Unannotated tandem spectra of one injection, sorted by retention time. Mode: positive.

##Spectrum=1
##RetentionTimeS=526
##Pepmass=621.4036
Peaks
76.971 <28>
132.991 <30>
155.067 <32>
159.081 <27>
184.891 <34>
187.068 <29>
242.943 <28>
243.052 <28>
277.149 <30>
299.068 <34>
311.672 <30>
315.082 <33>
317.032 <31>
333.062 <100>
335.060 <46>
335.272 <28>
340.361 <45>
423.342 <33>
481.384 <30>
521.789 <28>
522.240 <28>
523.238 <29>
534.261 <32>
554.475 <30>
559.873 <28>
617.897 <30>
619.308 <33>
619.395 <44>
END

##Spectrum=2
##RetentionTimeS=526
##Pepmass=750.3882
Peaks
115.074 <8>
129.983 <9>
161.105 <11>
162.104 <10>
187.128 <11>
228.202 <11>
236.080 <9>
268.262 <8>
316.118 <8>
319.980 <10>
365.028 <11>
370.854 <10>
401.192 <9>
569.664 <9>
620.408 <8>
653.307 <8>
655.316 <10>
685.444 <9>
691.442 <10>
693.337 <20>
694.352 <19>
695.344 <9>
696.364 <10>
709.375 <100>
710.375 <52>
711.381 <45>
711.457 <11>
712.380 <41>
END

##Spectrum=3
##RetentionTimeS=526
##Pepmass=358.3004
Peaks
61.017 <11>
67.881 <9>
150.001 <10>
158.098 <9>
174.131 <13>
187.163 <9>
188.115 <9>
198.116 <8>
202.128 <9>
216.138 <8>
230.100 <8>
230.140 <8>
231.158 <9>
245.174 <17>
258.189 <10>
259.193 <15>
268.308 <11>
312.215 <9>
322.946 <9>
328.264 <22>
329.270 <13>
330.186 <9>
342.278 <100>
343.282 <25>
344.283 <12>
344.309 <11>
356.090 <8>
356.260 <9>
END

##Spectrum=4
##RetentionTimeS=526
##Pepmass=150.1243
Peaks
93.058 <23>
105.953 <25>
106.065 <36>
107.073 <30>
108.080 <32>
119.071 <23>
120.081 <100>
121.088 <31>
134.099 <32>
135.097 <18>
136.112 <33>
END

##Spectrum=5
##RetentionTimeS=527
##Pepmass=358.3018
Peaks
67.905 <10>
91.125 <8>
95.124 <7>
109.128 <7>
146.097 <8>
176.994 <7>
189.113 <7>
228.145 <7>
229.144 <8>
230.153 <7>
230.179 <8>
244.169 <12>
245.184 <7>
257.724 <8>
259.189 <7>
286.215 <10>
299.119 <7>
324.156 <8>
324.841 <7>
326.033 <8>
326.245 <12>
327.255 <7>
328.264 <37>
329.263 <9>
342.278 <100>
343.284 <23>
343.332 <8>
353.331 <9>
END

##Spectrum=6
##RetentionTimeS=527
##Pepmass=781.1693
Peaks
93.996 <62>
122.095 <98>
207.027 <64>
224.063 <56>
225.066 <100>
265.109 <55>
281.056 <60>
284.937 <59>
286.013 <56>
287.000 <77>
293.150 <56>
301.072 <63>
324.981 <84>
341.018 <59>
343.004 <62>
355.067 <72>
356.068 <67>
357.071 <76>
358.070 <82>
359.014 <77>
360.027 <93>
429.095 <55>
493.314 <56>
561.848 <61>
758.510 <56>
778.780 <72>
779.187 <60>
779.512 <78>
END

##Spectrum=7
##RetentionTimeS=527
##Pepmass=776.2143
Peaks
125.966 <24>
150.046 <21>
183.818 <21>
203.147 <22>
219.175 <100>
220.173 <30>
223.068 <50>
226.037 <26>
266.995 <25>
281.051 <53>
299.055 <27>
341.018 <44>
342.014 <28>
353.222 <21>
355.069 <88>
356.066 <23>
357.062 <22>
359.028 <27>
360.025 <29>
371.105 <38>
372.093 <28>
546.997 <26>
585.040 <21>
721.464 <21>
773.012 <22>
773.496 <28>
773.587 <56>
774.588 <65>
END

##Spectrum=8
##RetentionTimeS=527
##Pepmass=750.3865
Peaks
177.123 <8>
282.102 <7>
335.061 <7>
408.257 <7>
426.313 <7>
439.944 <8>
468.467 <7>
489.217 <7>
498.300 <8>
519.296 <10>
521.239 <9>
533.415 <7>
572.528 <7>
624.063 <11>
653.352 <8>
663.182 <8>
693.346 <20>
694.182 <8>
694.340 <18>
695.332 <12>
709.375 <100>
710.385 <45>
711.369 <52>
712.376 <18>
713.392 <7>
715.487 <9>
724.470 <12>
736.607 <8>
END

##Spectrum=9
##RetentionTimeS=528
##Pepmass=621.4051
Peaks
95.083 <28>
129.978 <27>
161.126 <31>
173.128 <28>
185.232 <25>
301.022 <27>
314.073 <26>
315.051 <47>
316.057 <38>
317.053 <71>
333.049 <73>
333.074 <94>
334.073 <65>
336.075 <25>
340.358 <40>
343.073 <33>
358.268 <30>
449.708 <38>
459.968 <34>
521.226 <100>
523.220 <25>
523.259 <25>
524.211 <30>
531.344 <32>
604.411 <30>
618.591 <27>
619.393 <59>
619.425 <54>
END

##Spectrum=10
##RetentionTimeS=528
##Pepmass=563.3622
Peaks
114.090 <65>
130.123 <46>
158.960 <47>
183.066 <49>
190.127 <40>
226.938 <46>
231.086 <40>
233.105 <54>
252.880 <56>
267.194 <53>
276.044 <43>
289.284 <47>
291.866 <43>
310.313 <61>
324.242 <74>
369.211 <58>
390.313 <51>
420.203 <48>
495.420 <46>
503.315 <53>
506.320 <46>
523.418 <42>
527.844 <54>
535.205 <51>
560.448 <43>
561.402 <100>
561.461 <47>
561.494 <45>
END

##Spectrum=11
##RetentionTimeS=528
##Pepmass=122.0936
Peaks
92.047 <20>
93.049 <19>
106.065 <100>
107.072 <54>
107.960 <14>
108.077 <26>
120.083 <22>
122.094 <21>
END

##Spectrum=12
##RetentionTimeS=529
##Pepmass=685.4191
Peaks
122.096 <91>
137.848 <47>
147.069 <46>
149.050 <49>
207.031 <57>
221.086 <73>
222.074 <49>
223.093 <47>
225.041 <54>
227.019 <48>
239.095 <59>
256.913 <48>
285.009 <61>
299.056 <48>
319.205 <44>
326.950 <48>
341.019 <100>
341.129 <50>
355.072 <72>
356.060 <44>
359.024 <66>
400.963 <44>
418.988 <44>
431.087 <47>
479.016 <53>
492.819 <50>
551.419 <50>
683.451 <71>
END

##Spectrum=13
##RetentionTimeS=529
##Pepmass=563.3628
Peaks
86.071 <45>
94.866 <62>
126.062 <80>
186.133 <42>
197.005 <61>
197.243 <48>
208.146 <61>
221.224 <68>
226.953 <59>
233.105 <58>
271.896 <48>
273.158 <55>
282.283 <45>
360.317 <43>
369.181 <55>
400.389 <46>
403.226 <57>
428.279 <51>
431.345 <55>
474.336 <68>
475.416 <46>
485.450 <57>
495.363 <52>
539.348 <48>
560.496 <45>
561.391 <97>
561.466 <49>
561.522 <100>
END

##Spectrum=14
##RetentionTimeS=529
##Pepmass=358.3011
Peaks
73.058 <40>
99.999 <33>
101.897 <47>
105.068 <83>
106.082 <82>
110.113 <78>
149.055 <57>
158.099 <68>
173.078 <80>
198.135 <92>
210.123 <53>
255.830 <100>
258.178 <75>
259.010 <40>
259.106 <70>
259.186 <28>
268.298 <70>
284.296 <47>
295.164 <90>
305.063 <27>
305.793 <28>
318.761 <53>
326.170 <55>
326.260 <77>
342.284 <82>
343.287 <75>
356.225 <33>
356.293 <73>
END

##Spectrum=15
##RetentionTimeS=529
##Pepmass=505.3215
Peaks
48.062 <46>
119.084 <87>
129.983 <45>
133.099 <44>
149.130 <49>
151.147 <41>
165.166 <39>
191.171 <46>
193.100 <53>
272.195 <44>
273.984 <53>
279.191 <42>
331.211 <44>
340.733 <56>
360.264 <44>
363.304 <46>
393.265 <42>
422.213 <40>
435.223 <52>
462.345 <47>
467.301 <71>
485.481 <45>
502.374 <79>
503.320 <100>
503.391 <88>
503.411 <42>
503.430 <44>
503.534 <46>
END

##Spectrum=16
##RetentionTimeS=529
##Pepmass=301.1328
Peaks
91.054 <100>
115.970 <44>
144.069 <38>
147.105 <48>
150.089 <41>
156.847 <23>
158.091 <44>
171.094 <48>
172.100 <61>
182.098 <46>
184.115 <38>
185.097 <38>
186.111 <40>
199.114 <80>
202.168 <35>
203.171 <58>
204.202 <53>
212.236 <82>
224.138 <45>
225.104 <47>
241.169 <32>
246.184 <26>
255.142 <55>
255.201 <42>
284.105 <34>
284.162 <53>
286.215 <24>
299.261 <33>
END

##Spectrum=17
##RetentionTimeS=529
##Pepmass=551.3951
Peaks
157.092 <67>
158.961 <55>
195.163 <75>
199.089 <81>
203.171 <72>
215.182 <63>
243.093 <55>
268.964 <84>
278.184 <63>
296.297 <59>
298.350 <100>
309.168 <69>
313.143 <83>
333.224 <84>
336.258 <55>
345.008 <59>
369.197 <63>
413.268 <58>
417.397 <55>
448.266 <64>
508.371 <61>
513.412 <58>
517.339 <59>
536.426 <58>
547.836 <69>
548.351 <91>
549.371 <66>
549.846 <86>
END

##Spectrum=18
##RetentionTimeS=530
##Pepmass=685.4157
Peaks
147.064 <67>
149.050 <48>
188.134 <46>
207.031 <77>
221.084 <51>
224.096 <44>
225.045 <92>
226.039 <48>
227.033 <64>
239.091 <97>
266.997 <43>
267.997 <72>
281.042 <44>
326.978 <46>
341.014 <84>
342.015 <61>
343.025 <69>
355.062 <67>
356.066 <42>
359.025 <100>
361.016 <48>
401.693 <50>
401.981 <79>
432.073 <47>
438.293 <47>
681.711 <53>
682.804 <49>
683.427 <73>
END

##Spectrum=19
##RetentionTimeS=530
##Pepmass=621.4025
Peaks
122.098 <69>
164.136 <48>
186.130 <54>
188.112 <48>
228.163 <48>
242.954 <49>
257.041 <52>
273.066 <60>
311.289 <45>
333.060 <80>
347.189 <52>
407.357 <48>
415.204 <46>
449.114 <55>
460.745 <51>
467.400 <46>
521.217 <51>
522.212 <60>
523.230 <99>
540.847 <46>
547.328 <49>
553.187 <49>
579.284 <52>
581.392 <63>
598.977 <46>
612.271 <49>
619.405 <100>
619.463 <46>
END

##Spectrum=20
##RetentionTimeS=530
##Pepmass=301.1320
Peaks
91.059 <46>
107.964 <37>
128.072 <37>
145.108 <50>
150.851 <33>
155.063 <40>
160.074 <47>
167.136 <41>
171.104 <43>
179.780 <35>
183.004 <45>
184.112 <31>
185.116 <37>
186.100 <31>
186.125 <33>
197.122 <65>
200.118 <54>
210.077 <38>
211.123 <31>
212.113 <45>
212.237 <70>
213.149 <80>
222.122 <34>
225.113 <43>
231.098 <54>
259.167 <47>
284.145 <100>
288.155 <32>
END

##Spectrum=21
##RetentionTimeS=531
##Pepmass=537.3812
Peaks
116.140 <66>
121.102 <61>
129.129 <66>
157.099 <74>
161.129 <50>
197.122 <56>
199.100 <61>
216.791 <52>
227.184 <58>
228.238 <85>
277.073 <52>
287.142 <60>
299.075 <56>
299.123 <81>
331.838 <52>
347.240 <66>
357.210 <56>
369.200 <65>
381.804 <53>
408.800 <84>
465.800 <79>
491.424 <55>
496.280 <63>
517.316 <65>
518.448 <61>
535.334 <58>
535.393 <56>
535.464 <100>
END

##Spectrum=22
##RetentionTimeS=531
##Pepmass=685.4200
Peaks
62.914 <35>
129.985 <29>
167.057 <36>
191.012 <38>
207.030 <32>
221.082 <62>
222.082 <63>
225.040 <49>
226.058 <32>
239.090 <59>
265.031 <33>
267.988 <33>
281.051 <33>
296.088 <30>
299.057 <44>
304.981 <30>
342.018 <38>
354.960 <34>
355.060 <100>
356.066 <65>
361.038 <33>
400.981 <36>
429.085 <55>
430.079 <36>
656.418 <35>
666.759 <35>
682.520 <53>
683.418 <34>
END

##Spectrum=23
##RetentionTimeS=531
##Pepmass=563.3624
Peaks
139.091 <40>
144.091 <39>
149.142 <32>
158.966 <66>
195.113 <37>
221.965 <39>
226.944 <34>
236.929 <35>
259.940 <41>
271.250 <46>
286.684 <31>
319.230 <32>
357.139 <34>
363.194 <44>
383.260 <32>
415.293 <38>
473.370 <33>
497.278 <32>
508.885 <32>
519.346 <44>
531.303 <36>
533.323 <40>
553.810 <36>
560.311 <51>
560.366 <44>
560.415 <38>
561.384 <100>
561.523 <34>
END

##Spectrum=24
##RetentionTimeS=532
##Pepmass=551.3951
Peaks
94.065 <53>
108.080 <44>
133.103 <41>
151.142 <47>
177.017 <42>
189.167 <51>
199.145 <42>
203.176 <46>
234.228 <45>
269.228 <45>
287.141 <54>
289.345 <59>
344.169 <59>
363.019 <57>
369.189 <54>
451.026 <38>
465.242 <53>
483.365 <48>
497.376 <43>
499.504 <45>
503.226 <47>
510.233 <54>
511.385 <37>
545.569 <53>
548.610 <42>
549.328 <58>
549.437 <45>
551.390 <100>
END

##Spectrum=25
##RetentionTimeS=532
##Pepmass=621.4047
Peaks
103.953 <26>
124.116 <25>
161.126 <39>
167.963 <27>
171.096 <27>
188.825 <28>
207.148 <28>
216.926 <32>
240.959 <53>
241.967 <30>
242.974 <24>
311.293 <26>
315.044 <27>
319.184 <26>
340.362 <26>
343.066 <40>
369.070 <26>
511.261 <36>
511.317 <27>
569.869 <35>
577.332 <43>
580.317 <25>
595.281 <31>
618.422 <33>
618.576 <26>
619.412 <36>
619.431 <100>
619.576 <25>
END

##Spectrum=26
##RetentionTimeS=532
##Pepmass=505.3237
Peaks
135.067 <12>
139.117 <11>
159.108 <14>
169.038 <14>
172.126 <12>
184.889 <18>
185.138 <20>
231.149 <17>
245.132 <11>
261.083 <13>
269.849 <16>
291.187 <11>
327.217 <15>
339.187 <15>
350.307 <13>
371.161 <11>
374.092 <13>
387.198 <13>
391.167 <18>
395.244 <13>
458.254 <12>
458.428 <11>
463.242 <13>
468.316 <13>
502.418 <11>
503.301 <15>
503.356 <13>
505.331 <100>
END

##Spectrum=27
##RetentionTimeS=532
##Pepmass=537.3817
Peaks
74.936 <68>
106.064 <60>
120.968 <63>
129.987 <75>
133.096 <88>
137.078 <57>
159.109 <63>
174.876 <62>
221.168 <65>
223.120 <68>
226.947 <65>
235.140 <69>
236.267 <74>
266.258 <62>
281.040 <57>
318.787 <74>
333.275 <65>
336.802 <59>
359.441 <69>
370.208 <100>
391.250 <57>
442.240 <60>
454.113 <88>
494.362 <65>
534.424 <71>
535.297 <65>
535.383 <94>
535.647 <71>
END

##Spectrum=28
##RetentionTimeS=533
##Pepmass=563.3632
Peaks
122.096 <31>
125.133 <40>
161.139 <33>
177.094 <41>
214.094 <28>
226.960 <54>
228.106 <35>
245.167 <30>
247.892 <33>
258.236 <34>
274.716 <39>
275.971 <31>
368.264 <29>
369.204 <28>
394.145 <33>
395.181 <37>
409.211 <29>
413.235 <31>
443.333 <31>
473.348 <32>
504.432 <34>
557.963 <29>
560.378 <32>
560.990 <33>
561.366 <100>
561.423 <74>
561.511 <31>
561.839 <43>
END

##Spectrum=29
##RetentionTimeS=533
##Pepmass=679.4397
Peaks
122.100 <38>
135.005 <39>
146.054 <44>
147.117 <39>
208.129 <45>
285.004 <42>
341.016 <94>
344.941 <52>
372.385 <40>
383.369 <40>
387.096 <43>
399.132 <62>
436.902 <40>
439.204 <63>
478.363 <41>
495.264 <69>
511.250 <48>
537.388 <53>
543.344 <40>
607.395 <43>
615.605 <41>
634.388 <43>
636.556 <42>
649.395 <41>
663.437 <47>
677.408 <77>
677.454 <100>
677.488 <64>
END

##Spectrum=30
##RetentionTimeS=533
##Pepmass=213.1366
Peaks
109.011 <62>
130.067 <42>
132.079 <39>
134.100 <47>
141.056 <47>
142.058 <39>
144.076 <51>
144.988 <49>
155.075 <60>
156.065 <49>
156.075 <34>
156.081 <41>
157.090 <45>
157.137 <22>
168.065 <56>
169.074 <46>
170.095 <49>
171.101 <100>
172.107 <42>
182.101 <35>
183.093 <51>
184.101 <39>
196.093 <68>
197.078 <22>
198.109 <49>
199.117 <31>
211.123 <45>
213.140 <41>
END

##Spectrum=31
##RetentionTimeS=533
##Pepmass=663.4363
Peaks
101.061 <26>
129.990 <23>
151.147 <22>
157.097 <24>
170.155 <23>
171.135 <23>
216.926 <28>
227.187 <23>
252.049 <25>
275.119 <30>
289.105 <27>
327.075 <38>
345.161 <45>
346.163 <23>
347.151 <26>
374.847 <28>
383.128 <61>
403.238 <23>
437.185 <21>
439.207 <67>
495.261 <100>
496.266 <29>
551.325 <40>
576.378 <22>
607.390 <58>
608.379 <58>
633.396 <23>
663.436 <57>
END

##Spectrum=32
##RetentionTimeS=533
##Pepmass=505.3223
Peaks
109.103 <13>
114.107 <14>
133.094 <12>
142.070 <13>
171.112 <15>
183.101 <12>
189.115 <14>
219.204 <10>
223.126 <16>
255.158 <13>
316.876 <15>
319.184 <11>
350.199 <12>
380.177 <12>
385.289 <11>
393.201 <15>
399.390 <13>
412.277 <11>
431.651 <14>
467.339 <17>
476.202 <10>
485.498 <16>
489.379 <10>
501.205 <18>
502.440 <10>
503.312 <13>
503.410 <19>
505.326 <100>
END

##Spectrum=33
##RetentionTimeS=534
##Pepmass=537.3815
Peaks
110.099 <58>
123.114 <49>
145.961 <48>
155.064 <53>
158.968 <47>
169.098 <48>
199.179 <53>
201.162 <48>
211.048 <60>
254.796 <47>
265.165 <49>
265.969 <74>
299.051 <52>
318.937 <60>
319.173 <51>
343.177 <49>
369.207 <100>
371.272 <49>
387.222 <47>
387.966 <47>
414.207 <63>
418.065 <48>
419.264 <49>
469.072 <47>
495.358 <49>
505.851 <62>
525.936 <60>
534.824 <48>
END

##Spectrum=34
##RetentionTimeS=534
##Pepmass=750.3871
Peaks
387.212 <8>
521.224 <5>
537.398 <5>
613.617 <4>
653.318 <6>
655.326 <6>
656.321 <4>
678.328 <4>
693.346 <16>
694.348 <8>
695.337 <8>
709.379 <100>
710.383 <49>
711.376 <49>
712.383 <19>
713.399 <5>
END

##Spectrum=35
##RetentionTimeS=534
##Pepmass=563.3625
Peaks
90.974 <42>
110.107 <45>
143.085 <53>
158.968 <51>
207.974 <55>
215.095 <54>
215.966 <64>
232.140 <57>
248.165 <71>
258.178 <51>
282.263 <41>
331.204 <50>
364.181 <46>
369.201 <43>
448.368 <47>
475.373 <42>
480.408 <62>
485.679 <58>
515.255 <61>
515.363 <46>
522.381 <51>
523.394 <42>
525.402 <49>
552.678 <45>
560.435 <61>
560.488 <59>
561.387 <100>
561.481 <59>
END

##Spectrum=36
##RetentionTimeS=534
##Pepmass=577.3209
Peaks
122.929 <25>
150.939 <28>
156.900 <27>
168.938 <24>
170.930 <31>
178.929 <30>
180.100 <26>
185.114 <25>
186.117 <33>
186.946 <28>
203.063 <23>
222.952 <35>
233.221 <22>
238.159 <28>
240.958 <100>
242.954 <66>
243.966 <23>
281.174 <25>
313.217 <25>
318.051 <23>
384.684 <27>
409.143 <76>
410.167 <23>
422.308 <24>
535.383 <23>
538.413 <26>
575.376 <27>
575.423 <49>
END

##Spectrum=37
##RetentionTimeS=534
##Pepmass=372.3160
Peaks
67.060 <28>
100.111 <30>
120.878 <26>
149.128 <32>
150.092 <36>
171.109 <24>
186.092 <28>
190.133 <32>
215.147 <26>
230.152 <73>
232.174 <34>
238.134 <32>
243.105 <26>
245.170 <37>
246.184 <54>
253.930 <27>
258.190 <45>
262.153 <25>
263.220 <32>
277.157 <28>
293.116 <26>
321.086 <28>
343.298 <26>
347.823 <32>
354.301 <27>
356.241 <25>
356.294 <100>
357.303 <39>
END

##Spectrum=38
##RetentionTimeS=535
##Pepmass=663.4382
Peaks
158.961 <22>
168.100 <22>
215.159 <19>
226.969 <23>
251.115 <20>
327.075 <27>
345.152 <31>
363.175 <25>
383.132 <40>
439.198 <47>
439.224 <20>
441.215 <20>
441.311 <21>
491.446 <20>
495.264 <100>
496.266 <47>
551.314 <64>
552.330 <42>
552.342 <45>
553.325 <22>
563.352 <20>
607.397 <50>
643.379 <20>
660.459 <19>
661.464 <27>
661.482 <38>
661.495 <34>
663.444 <51>
END

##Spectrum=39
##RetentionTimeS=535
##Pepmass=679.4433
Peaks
99.990 <47>
135.086 <48>
147.066 <56>
215.095 <43>
231.201 <46>
235.058 <40>
245.117 <47>
251.042 <39>
255.935 <37>
362.159 <41>
413.365 <39>
439.216 <37>
441.211 <45>
495.259 <65>
497.287 <37>
511.266 <48>
513.246 <50>
537.393 <61>
538.401 <39>
551.307 <46>
552.322 <38>
583.924 <45>
638.376 <42>
646.376 <39>
659.089 <46>
676.486 <100>
677.440 <87>
677.872 <48>
END

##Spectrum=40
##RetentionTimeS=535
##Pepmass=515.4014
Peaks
89.004 <33>
101.059 <31>
105.005 <31>
109.105 <34>
121.110 <47>
123.114 <35>
137.129 <34>
143.017 <40>
161.023 <33>
161.136 <36>
174.143 <30>
211.074 <33>
213.045 <33>
227.086 <35>
247.197 <33>
276.780 <40>
295.133 <36>
315.203 <31>
318.789 <32>
366.235 <35>
429.294 <40>
444.138 <33>
471.376 <31>
489.357 <31>
495.297 <41>
512.417 <36>
513.266 <36>
513.412 <100>
END

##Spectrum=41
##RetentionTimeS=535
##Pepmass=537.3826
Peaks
68.015 <37>
91.000 <38>
131.086 <35>
145.015 <33>
157.117 <33>
188.110 <34>
200.947 <33>
243.174 <34>
276.918 <32>
338.807 <33>
344.882 <34>
345.655 <34>
369.213 <100>
370.210 <46>
373.439 <37>
406.824 <33>
408.113 <34>
410.703 <36>
416.146 <32>
429.706 <33>
453.270 <33>
510.270 <44>
523.857 <38>
526.877 <34>
529.127 <33>
530.130 <32>
535.366 <37>
535.444 <41>
END

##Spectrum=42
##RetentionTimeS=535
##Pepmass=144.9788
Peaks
95.941 <13>
98.039 <19>
103.957 <100>
105.953 <30>
115.975 <22>
121.966 <67>
122.966 <24>
131.061 <30>
131.961 <41>
132.084 <14>
133.964 <33>
END

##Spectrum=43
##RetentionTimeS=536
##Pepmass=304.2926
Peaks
91.057 <34>
106.064 <22>
117.053 <30>
160.115 <22>
163.080 <20>
173.104 <17>
176.140 <31>
197.075 <40>
199.095 <33>
202.120 <24>
205.119 <47>
210.119 <30>
212.236 <100>
213.234 <94>
214.089 <28>
246.072 <22>
246.134 <23>
256.180 <43>
270.023 <23>
274.140 <15>
286.148 <21>
286.209 <18>
290.159 <25>
291.140 <22>
291.863 <31>
302.247 <23>
302.278 <33>
END

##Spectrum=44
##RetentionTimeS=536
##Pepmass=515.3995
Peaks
78.056 <15>
95.082 <14>
105.001 <14>
107.083 <17>
109.101 <16>
115.023 <30>
115.049 <14>
119.082 <13>
121.098 <17>
143.015 <100>
161.027 <14>
161.091 <13>
174.143 <14>
190.163 <15>
197.120 <14>
213.167 <17>
215.122 <15>
245.189 <13>
269.209 <13>
279.205 <13>
319.220 <14>
381.809 <20>
385.387 <14>
483.309 <16>
493.315 <13>
496.485 <14>
512.381 <13>
513.399 <21>
END

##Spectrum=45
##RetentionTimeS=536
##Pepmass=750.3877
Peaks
122.103 <5>
178.823 <5>
253.080 <5>
271.165 <4>
387.212 <6>
403.131 <4>
439.378 <5>
473.146 <5>
487.186 <5>
496.836 <5>
510.221 <5>
537.407 <5>
631.425 <10>
637.298 <13>
653.309 <6>
654.316 <6>
656.301 <4>
675.201 <5>
693.348 <16>
694.354 <8>
695.343 <18>
696.355 <7>
709.379 <100>
710.378 <49>
711.379 <56>
712.379 <16>
713.365 <7>
713.400 <6>
END

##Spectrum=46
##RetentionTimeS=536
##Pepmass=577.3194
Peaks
61.017 <16>
65.000 <13>
76.038 <14>
95.091 <18>
108.010 <12>
141.111 <13>
146.977 <14>
168.939 <33>
170.934 <26>
177.161 <14>
186.947 <22>
188.946 <14>
205.202 <14>
222.951 <27>
223.959 <15>
240.963 <100>
241.957 <19>
242.954 <50>
285.872 <12>
315.150 <12>
323.233 <12>
409.149 <55>
411.145 <19>
463.373 <15>
536.392 <12>
537.428 <12>
575.462 <12>
575.509 <16>
END

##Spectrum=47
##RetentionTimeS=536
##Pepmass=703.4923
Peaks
97.064 <21>
122.127 <25>
136.071 <28>
166.093 <23>
262.143 <21>
371.108 <20>
403.255 <21>
438.290 <23>
479.256 <28>
531.350 <22>
532.364 <23>
534.852 <24>
589.015 <20>
591.387 <54>
592.390 <24>
601.299 <22>
601.885 <20>
631.565 <24>
645.361 <100>
646.370 <92>
648.290 <22>
648.302 <21>
664.333 <31>
665.345 <26>
665.934 <21>
666.336 <26>
687.467 <22>
701.420 <40>
END

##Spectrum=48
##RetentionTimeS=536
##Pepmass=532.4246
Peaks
91.055 <12>
104.973 <10>
105.000 <26>
115.021 <20>
122.988 <11>
123.115 <18>
136.108 <10>
143.017 <100>
145.015 <11>
147.115 <12>
161.022 <13>
162.935 <11>
198.127 <11>
219.198 <10>
230.920 <11>
232.183 <9>
234.143 <13>
241.204 <9>
305.136 <10>
359.800 <11>
391.207 <12>
474.332 <9>
479.470 <10>
487.331 <16>
489.318 <12>
493.346 <10>
529.428 <11>
530.818 <14>
END

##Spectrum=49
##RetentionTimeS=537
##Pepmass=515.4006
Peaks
89.006 <12>
92.953 <13>
97.105 <14>
115.023 <12>
117.016 <11>
133.032 <11>
143.016 <100>
143.137 <13>
144.015 <12>
149.123 <14>
161.023 <12>
175.957 <12>
186.090 <11>
201.128 <11>
217.128 <18>
226.118 <11>
240.184 <12>
286.175 <16>
288.868 <11>
307.173 <12>
308.217 <16>
312.171 <12>
317.061 <12>
339.221 <14>
394.936 <11>
472.245 <14>
494.287 <12>
513.416 <38>
END

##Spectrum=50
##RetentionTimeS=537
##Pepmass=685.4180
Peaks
115.053 <88>
119.846 <86>
122.096 <86>
150.126 <95>
158.099 <95>
207.053 <81>
209.080 <79>
217.061 <84>
297.274 <88>
300.064 <77>
308.095 <70>
342.024 <82>
355.071 <82>
384.009 <84>
433.838 <75>
435.203 <84>
497.328 <75>
521.567 <75>
537.400 <82>
574.321 <74>
611.469 <74>
621.387 <77>
635.221 <82>
649.066 <91>
656.230 <74>
679.261 <93>
682.991 <96>
683.422 <100>
END

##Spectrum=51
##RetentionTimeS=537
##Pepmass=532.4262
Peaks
91.000 <6>
92.088 <6>
105.000 <11>
115.021 <9>
116.022 <6>
119.010 <8>
133.031 <7>
143.016 <100>
144.018 <6>
145.013 <13>
147.840 <9>
161.022 <13>
175.145 <7>
205.159 <7>
331.327 <6>
362.205 <9>
366.143 <6>
405.367 <7>
417.255 <7>
418.252 <6>
429.289 <6>
433.266 <6>
445.242 <6>
456.322 <9>
489.315 <6>
495.342 <8>
529.447 <7>
530.304 <7>
END

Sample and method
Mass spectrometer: maXis
Preparation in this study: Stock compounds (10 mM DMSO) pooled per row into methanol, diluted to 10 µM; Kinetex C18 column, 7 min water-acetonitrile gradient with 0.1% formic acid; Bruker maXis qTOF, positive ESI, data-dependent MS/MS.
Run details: dose: 10 µM; run type: standard; extract: methanol
Project: NIH Pharmacologically Active Library
